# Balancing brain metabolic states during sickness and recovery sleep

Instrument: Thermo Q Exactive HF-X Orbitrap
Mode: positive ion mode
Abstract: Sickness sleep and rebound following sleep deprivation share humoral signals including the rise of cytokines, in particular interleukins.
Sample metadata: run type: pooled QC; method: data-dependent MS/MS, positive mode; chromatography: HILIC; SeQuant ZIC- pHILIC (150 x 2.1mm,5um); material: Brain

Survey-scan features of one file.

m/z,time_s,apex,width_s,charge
150.0265,544,1.0e6,13,-
151.0679,544,5.3e5,4,-
213.0942,544,5.0e5,23,-
148.0727,545,7.0e6,4,-
69.0334,545,4.2e6,3,-
85.0283,545,3.1e6,10,-
147.5978,545,2.1e6,3,-
131.0338,545,1.8e6,10,-
147.0446,545,1.1e6,3,-
97.0283,545,9.7e5,8,-
154.0741,546,7.3e6,9,-
133.0606,546,5.0e6,8,-
147.5364,546,2.6e6,3,-
148.5869,546,2.3e6,3,-
103.7618,546,9.9e5,11,-
116.1432,546,7.4e5,4,-
366.1080,546,6.3e5,6,-
360.1493,546,7.3e6,9,1
147.5381,546,3.4e6,4,-
148.5851,546,3.2e6,4,-
351.0327,546,2.3e6,6,-
146.5595,546,1.9e6,4,-
84.0506,546,1.3e6,6,-
190.1184,546,1.3e6,9,-
489.1918,546,1.0e6,6,-
85.0413,546,8.4e5,11,-
215.1640,546,7.6e5,3,-
149.0574,547,4.3e6,9,-
105.0675,547,2.5e6,4,-
353.0281,547,9.8e5,6,-
546.0957,547,6.7e5,6,-
89.0547,547,5.6e5,7,-
490.1758,548,6.8e6,6,1
365.1048,548,3.6e6,6,-
127.0389,548,1.6e6,8,-
126.0219,548,9.5e5,10,-
145.0495,548,8.8e5,9,-
136.0636,548,8.3e5,9,-
214.0990,548,7.2e5,21,-
201.0164,548,5.5e5,6,-
212.0696,548,4.4e5,13,-
82.0650,549,2.5e6,11,-
103.7626,549,1.6e6,6,-
130.0612,549,1.5e6,6,-
367.1493,549,1.4e6,10,-
170.0422,549,1.2e6,7,-
295.1133,549,1.1e6,6,-
245.0063,549,1.0e6,10,-
111.1168,549,4.7e5,15,-
195.1225,549,4.0e5,11,-
80.0494,549,4.8e6,12,1
315.1580,549,2.3e6,10,-
381.0788,549,5.8e5,7,-
266.1231,549,5.3e5,7,-
128.0705,550,2.5e6,10,-
68.0495,550,2.4e6,8,-
446.1860,550,2.0e6,7,-
102.1277,550,1.4e6,81,-
104.3804,550,1.0e6,6,-
256.0923,550,8.4e5,7,-
251.1235,550,5.9e5,6,-
88.0473,551,4.9e6,10,-
105.0675,551,3.6e6,7,-
87.0503,551,1.2e6,5,-
768.1212,551,8.7e5,8,-
155.1065,551,3.9e5,9,-
164.0845,551,3.2e5,4,-
184.0768,551,3.7e6,4,-
207.1337,551,1.1e6,6,-
90.0549,552,5.4e6,11,-
213.0982,552,4.5e6,27,-
87.0373,552,1.0e6,10,-
348.0034,552,5.4e5,5,-
104.0619,553,6.9e6,3,-
104.0796,553,4.0e6,2,-
326.0213,553,2.9e6,8,-
206.0551,553,2.2e6,8,-
222.0290,553,7.3e5,8,-
389.1208,553,6.6e5,5,-
89.0482,553,5.8e5,3,-
283.9981,553,5.5e5,6,-
470.1434,553,5.0e5,8,-
104.3806,553,5.0e5,6,-
156.9905,553,4.3e5,5,-
184.0348,553,3.7e5,6,-
304.2477,553,3.7e5,8,-
491.1562,553,3.6e5,5,-
158.1377,553,3.4e5,11,-
102.0549,554,6.1e6,4,-
184.0663,554,2.1e6,11,-
156.0419,554,9.0e5,13,-
427.1054,554,8.6e5,5,-
491.0770,554,6.7e5,5,-
87.0503,554,6.0e5,5,-
463.1459,554,5.1e5,6,-
412.1127,554,3.2e5,3,-
184.0693,555,6.6e6,5,-
124.9998,555,5.1e6,11,-
184.0669,555,3.1e6,10,-
98.9841,555,2.1e6,7,-
184.0577,555,1.3e6,5,-
184.0877,555,1.0e6,11,-
389.9931,555,5.0e5,4,-
338.3410,555,4.3e5,8,-
147.1137,555,3.6e5,4,-
162.0759,555,5.4e6,3,-
395.1605,555,1.1e6,8,-
123.1167,555,6.2e5,13,-
157.1223,555,5.4e5,27,-
89.0790,555,4.0e5,8,-
423.0742,556,8.9e5,7,-
245.1128,556,7.9e5,9,-
158.1698,556,3.2e5,5,-
176.0735,557,4.2e6,3,-
86.0963,557,2.5e6,9,-
146.1195,557,1.5e6,6,-
104.1068,557,7.5e5,10,-
265.1025,557,5.9e5,4,-
310.1126,557,4.1e5,6,-
176.0359,558,5.8e6,4,-
279.1182,558,3.7e6,7,1
399.1286,558,1.9e6,8,-
193.0819,558,1.3e6,7,-
323.1080,558,6.5e5,9,-
263.0536,558,6.2e5,16,-
373.0299,558,5.8e5,6,-
407.1144,558,4.9e5,5,-
446.1191,558,4.2e5,7,-
70.0287,558,3.0e6,4,-
158.0283,558,1.1e6,4,-
455.0638,558,8.6e5,7,-
99.0075,558,6.2e5,7,-
157.1334,558,4.7e5,8,-
249.1845,558,4.2e5,15,-
180.1592,558,3.3e5,8,-
184.0532,559,4.7e6,6,-
144.0654,559,4.7e6,7,-
91.0493,559,7.5e5,10,-
311.0965,559,5.0e5,8,-
358.0113,559,4.9e5,8,-
127.0752,559,3.9e5,9,-
351.1029,560,2.9e6,7,-
184.0945,560,2.7e6,6,-
176.7360,560,1.9e6,6,-
175.3784,560,1.6e6,7,-
184.8010,560,1.2e6,9,-
116.0705,560,1.1e6,9,-
98.0599,560,9.6e5,7,-
157.0607,560,9.0e5,10,-
184.0594,560,8.8e5,14,-
516.4252,560,8.2e5,49,-
133.5948,560,8.2e5,7,-
159.0418,560,6.2e5,11,-
355.2838,560,5.2e5,38,-
263.0498,560,4.6e5,19,-
231.9886,560,4.3e5,8,-
431.1183,561,5.1e6,7,1
98.0236,561,4.8e6,9,-
251.0870,561,4.3e6,8,-
70.0287,561,4.1e6,5,-
138.0581,561,2.8e6,7,-
198.0523,561,2.5e6,7,-
221.1129,561,2.2e6,14,-
183.3474,561,1.1e6,12,-
646.1746,561,4.6e5,4,-
304.2871,561,3.6e5,6,-
139.0551,561,6.3e6,8,-
238.0448,561,3.3e6,11,-
175.3766,561,2.4e6,5,-
176.7378,561,2.4e6,5,-
135.0417,561,2.0e6,7,-
134.4979,561,1.3e6,4,-
184.8032,561,1.2e6,10,-
133.5937,561,1.2e6,4,-
345.1052,561,9.8e5,7,-
439.1041,561,9.0e5,8,-
111.0552,561,8.5e5,11,-
285.1047,561,8.0e5,8,-
194.1175,561,6.6e5,96,-
242.0591,561,6.4e5,11,-
254.0187,561,5.6e5,10,-
148.0621,561,5.5e5,5,-
169.1221,561,4.4e5,6,-
702.0935,561,4.2e5,6,-
110.0569,562,6.6e6,8,-
83.0603,562,2.0e6,13,-
405.0196,562,1.7e6,7,-
320.0364,562,9.6e5,7,-
175.0713,562,8.5e5,8,-
184.0914,562,6.7e5,5,-
272.0170,562,6.5e5,6,-
232.9862,562,6.4e5,8,-
487.0379,562,6.3e5,5,-
202.1799,562,4.3e5,13,-
239.1701,562,4.2e5,10,-
306.0749,562,4.2e5,25,-
323.0014,563,2.1e6,8,-
176.0624,563,1.8e6,5,-
373.0847,563,1.4e6,8,-
176.0437,563,1.3e6,11,-
